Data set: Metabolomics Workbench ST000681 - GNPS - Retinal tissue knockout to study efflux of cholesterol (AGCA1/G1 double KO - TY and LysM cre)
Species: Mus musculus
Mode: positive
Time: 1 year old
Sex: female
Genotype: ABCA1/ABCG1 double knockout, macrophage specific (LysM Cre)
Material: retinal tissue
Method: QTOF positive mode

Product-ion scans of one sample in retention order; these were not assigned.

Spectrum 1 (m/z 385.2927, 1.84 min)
220.125 7; 235.143 4; 235.163 8; 236.151 7; 299.191 5; 341.097 8; 341.114 5; 341.265 73; 349.210 62; 385.290 100

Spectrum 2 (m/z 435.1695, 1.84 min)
117.010 8; 147.020 7; 165.031 24; 183.042 33; 229.001 63; 341.265 30; 349.211 27; 379.103 11; 385.292 77; 435.168 100

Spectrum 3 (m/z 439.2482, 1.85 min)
135.081 9; 165.033 19; 183.042 25; 229.002 57; 341.266 21; 349.210 13; 379.112 9; 385.291 46; 435.168 100; 439.248 38

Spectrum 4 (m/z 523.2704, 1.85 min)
59.063 6; 125.000 9; 184.073 100; 258.110 2; 327.286 10; 433.265 3; 492.344 22; 510.355 56; 523.272 12

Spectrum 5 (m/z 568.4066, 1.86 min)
184.073 13; 492.344 6; 510.354 100; 549.302 19; 568.408 13

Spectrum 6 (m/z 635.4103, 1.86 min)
341.265 3; 371.225 24; 510.353 4; 512.361 5; 553.429 4; 570.457 73; 619.439 100; 635.412 85

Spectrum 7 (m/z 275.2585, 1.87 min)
57.072 87; 59.059 53; 60.085 18; 71.085 77; 118.918 100

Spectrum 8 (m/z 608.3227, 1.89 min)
473.263 6; 489.240 7; 492.278 5; 531.273 4; 532.341 10; 548.313 43; 575.318 5; 575.412 68; 591.389 100; 608.324 87

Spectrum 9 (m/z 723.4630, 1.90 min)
133.087 5; 177.113 4; 459.282 28; 608.324 2; 641.483 3; 658.512 100; 723.461 13

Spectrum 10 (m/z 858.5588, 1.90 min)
459.279 18; 532.334 3; 641.476 2; 658.512 100; 723.468 24; 858.553 3

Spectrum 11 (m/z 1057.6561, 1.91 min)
473.263 4; 532.338 24; 548.309 16; 1019.708 6; 1041.686 100; 1057.660 64

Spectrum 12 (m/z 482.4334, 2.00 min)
89.061 9; 133.087 21; 177.113 13; 195.122 3; 239.149 4; 283.176 100; 353.190 2; 465.379 32

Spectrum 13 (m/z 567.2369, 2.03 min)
59.063 7; 133.087 7; 177.113 7; 283.175 4; 327.202 55; 453.122 6; 509.183 9; 509.401 12; 526.431 100; 567.239 14

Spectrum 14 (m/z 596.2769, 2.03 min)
88.113 9; 327.202 42; 453.121 3; 509.188 10; 509.411 10; 526.250 3; 526.433 100; 567.239 43; 567.379 2; 567.460 16

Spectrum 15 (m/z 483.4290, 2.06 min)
89.061 11; 133.087 20; 134.090 6; 177.113 10; 178.115 5; 283.176 60; 284.179 57; 433.153 28; 443.335 100; 466.382 35

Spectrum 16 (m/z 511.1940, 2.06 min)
184.074 44; 185.077 13; 283.175 30; 284.179 29; 443.334 30; 455.134 34; 466.379 21; 483.409 100; 493.345 19; 511.198 63

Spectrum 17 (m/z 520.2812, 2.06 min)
184.074 12; 313.120 23; 447.192 38; 455.136 13; 483.407 16; 493.347 7; 503.253 100; 511.197 21; 511.357 81; 520.280 14

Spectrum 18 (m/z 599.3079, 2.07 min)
119.086 6; 219.174 14; 313.119 21; 447.191 37; 503.253 100; 511.201 5; 511.356 24; 520.282 15; 531.270 13; 599.309 21

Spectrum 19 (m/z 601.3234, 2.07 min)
71.063 31; 219.175 19; 447.194 21; 470.223 8; 503.255 49; 511.356 13; 520.283 8; 531.274 21; 599.312 27; 601.320 100

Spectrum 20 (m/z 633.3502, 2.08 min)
102.128 32; 103.131 6; 219.175 4; 447.194 9; 503.254 25; 511.358 8; 531.272 15; 599.309 14; 601.323 100; 601.472 5

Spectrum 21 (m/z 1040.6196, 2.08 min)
503.251 3; 510.353 100; 531.278 3; 553.257 4; 599.302 2; 601.323 14; 633.391 50; 1040.612 24

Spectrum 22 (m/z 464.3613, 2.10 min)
88.114 8; 171.138 15; 241.157 4; 292.303 7; 310.312 6; 403.290 6; 421.319 7; 425.267 100; 441.239 32; 441.385 6

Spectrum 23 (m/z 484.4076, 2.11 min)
133.086 11; 171.140 16; 284.179 17; 285.181 15; 292.302 10; 425.263 100; 441.237 26; 464.312 40; 467.392 11; 484.408 54

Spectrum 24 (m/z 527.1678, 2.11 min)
223.052 17; 425.263 41; 441.240 14; 453.118 23; 454.128 15; 464.318 20; 484.409 35; 509.187 100; 510.182 90; 527.169 93

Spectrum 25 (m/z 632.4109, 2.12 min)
101.110 3; 102.130 57; 509.181 5; 510.190 8; 527.169 7; 527.432 3; 531.270 4; 532.281 5; 591.337 100; 604.362 73

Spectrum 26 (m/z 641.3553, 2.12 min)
111.094 5; 510.187 4; 527.168 2; 527.429 2; 531.281 3; 591.332 50; 604.363 27; 632.392 100; 641.356 4

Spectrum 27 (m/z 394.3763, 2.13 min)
89.062 13; 133.087 20; 151.098 4; 177.113 6; 195.124 100; 377.327 52

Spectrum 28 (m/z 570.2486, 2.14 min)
512.202 2; 531.274 15; 553.255 100

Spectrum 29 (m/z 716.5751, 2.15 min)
89.061 5; 133.087 26; 177.112 18; 221.138 6; 459.280 5; 503.304 100; 589.326 93; 634.396 30; 634.454 19; 699.521 11

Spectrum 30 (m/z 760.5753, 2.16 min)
133.087 4; 177.112 3; 221.138 1; 503.305 7; 547.331 14; 589.323 1; 716.550 41; 743.548 1; 760.575 100

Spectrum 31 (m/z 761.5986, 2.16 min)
133.086 20; 177.113 16; 221.139 6; 459.282 4; 503.302 9; 547.329 100; 548.333 40; 716.549 56; 743.550 9; 744.549 4

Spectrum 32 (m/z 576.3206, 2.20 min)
88.115 3; 119.087 41; 133.066 13; 263.129 33; 307.119 4; 397.204 13; 411.182 8; 531.276 100; 548.295 7; 576.324 21

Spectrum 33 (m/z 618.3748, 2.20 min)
88.114 36; 263.130 11; 397.201 5; 411.180 4; 531.273 56; 548.310 3; 558.439 2; 576.323 22; 576.404 2; 618.377 100

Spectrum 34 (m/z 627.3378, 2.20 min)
97.078 3; 263.127 5; 397.205 4; 411.181 2; 531.274 36; 569.243 2; 576.326 14; 618.377 100

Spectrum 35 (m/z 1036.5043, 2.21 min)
459.280 13; 531.273 9; 548.299 4; 618.377 6; 672.524 88; 677.481 100; 1036.494 3

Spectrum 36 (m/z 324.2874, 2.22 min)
115.078 2; 191.180 9; 289.255 5; 300.212 2; 300.256 2; 301.142 100; 301.213 78; 307.217 4; 317.120 11; 317.185 11

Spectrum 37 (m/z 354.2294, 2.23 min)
133.086 3; 151.097 100; 301.141 23; 301.213 18; 313.206 4; 317.119 2; 331.222 3; 333.301 38; 337.222 6; 350.331 27

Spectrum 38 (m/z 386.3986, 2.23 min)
313.206 11; 331.215 7; 333.298 2; 350.324 2; 355.283 59; 386.399 100

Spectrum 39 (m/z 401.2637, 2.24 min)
355.282 7; 386.397 44; 399.307 100; 401.266 26

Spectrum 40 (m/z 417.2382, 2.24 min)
355.286 7; 386.402 33; 399.309 100; 401.154 2; 401.219 2; 401.267 46; 417.239 11

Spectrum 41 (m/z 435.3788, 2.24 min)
59.064 11; 315.210 5; 355.282 9; 386.399 30; 399.309 100; 401.268 39; 401.321 6; 417.240 15; 417.333 6; 435.380 11

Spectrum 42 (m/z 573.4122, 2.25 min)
386.397 4; 399.310 10; 401.264 5; 417.232 2; 435.378 4; 569.230 100; 573.413 25

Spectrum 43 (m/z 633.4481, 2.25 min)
177.112 3; 355.283 4; 415.255 24; 569.231 7; 573.345 3; 573.415 36; 591.422 5; 611.472 3; 628.499 95; 633.453 100

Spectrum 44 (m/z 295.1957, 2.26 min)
56.970 13; 133.067 30; 161.094 8; 173.130 8; 189.127 14; 239.125 7; 261.134 8; 274.175 23; 274.274 100; 295.196 100

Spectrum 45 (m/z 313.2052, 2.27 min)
91.055 18; 133.065 1; 149.023 23; 205.084 6; 274.165 2; 274.274 13; 295.122 2; 295.198 15; 295.287 3; 313.205 100

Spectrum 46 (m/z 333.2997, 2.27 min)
149.024 28; 151.098 8; 205.087 9; 274.275 15; 295.122 6; 295.190 4; 295.213 6; 313.152 8; 313.204 100; 331.216 62

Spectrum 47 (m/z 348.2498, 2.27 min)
149.024 11; 274.276 14; 295.199 10; 313.144 6; 313.206 100; 331.217 62; 331.278 8; 333.163 7; 333.279 11; 348.252 61

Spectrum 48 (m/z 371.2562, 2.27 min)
59.064 30; 313.204 100; 313.279 13; 331.202 11; 331.219 41; 333.224 10; 333.281 10; 336.211 14; 348.255 78; 371.253 69

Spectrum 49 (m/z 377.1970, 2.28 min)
295.196 20; 313.203 100; 331.216 52; 333.275 8; 336.218 16; 348.252 34; 371.255 46; 373.216 16; 373.252 16; 377.199 30

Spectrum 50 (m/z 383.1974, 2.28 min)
119.087 7; 301.141 4; 301.216 5; 313.204 30; 331.217 16; 348.250 5; 371.254 8; 377.196 5; 377.298 12; 383.198 100

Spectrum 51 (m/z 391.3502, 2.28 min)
59.063 11; 149.024 43; 167.036 7; 313.205 14; 331.214 8; 371.253 5; 377.309 5; 383.199 100; 383.329 20; 391.352 6

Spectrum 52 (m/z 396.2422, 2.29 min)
149.023 33; 295.193 19; 313.205 100; 331.216 49; 355.214 8; 373.227 9; 383.197 65; 383.331 13; 391.287 11; 391.346 8

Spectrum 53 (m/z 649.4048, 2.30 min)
313.203 10; 331.215 6; 341.307 4; 487.275 55; 534.286 6; 546.351 100; 546.411 5; 551.235 5; 551.431 6; 589.395 4

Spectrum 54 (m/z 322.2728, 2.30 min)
57.036 1; 59.052 10; 89.060 4; 115.075 3; 123.056 7; 131.040 5; 151.095 5; 173.138 6; 305.268 13; 322.269 100

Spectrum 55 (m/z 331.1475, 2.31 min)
131.084 9; 149.026 16; 150.031 14; 206.097 10; 220.126 47; 235.154 53; 314.156 10; 314.258 12; 322.271 100; 331.146 62

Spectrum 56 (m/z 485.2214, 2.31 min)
149.024 18; 220.123 70; 223.050 20; 235.150 48; 322.273 75; 331.147 71; 331.210 22; 335.125 100; 429.160 30; 485.217 73

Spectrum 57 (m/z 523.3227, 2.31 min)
59.063 62; 220.123 38; 235.147 20; 322.270 40; 331.145 41; 331.204 33; 335.125 82; 429.158 62; 485.220 100; 485.329 33

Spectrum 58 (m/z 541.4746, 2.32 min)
89.061 10; 133.086 41; 134.090 12; 177.112 19; 327.201 100; 328.203 99; 485.225 14; 523.272 25; 523.354 9; 524.422 30

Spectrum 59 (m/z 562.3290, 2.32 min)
177.111 2; 327.202 19; 328.205 17; 503.252 6; 523.267 2; 524.420 7; 541.347 6; 541.447 100; 562.323 53

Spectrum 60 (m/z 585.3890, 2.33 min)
89.061 10; 133.086 36; 177.112 22; 327.203 10; 328.203 11; 371.227 87; 372.230 100; 541.447 57; 562.326 80; 568.450 23
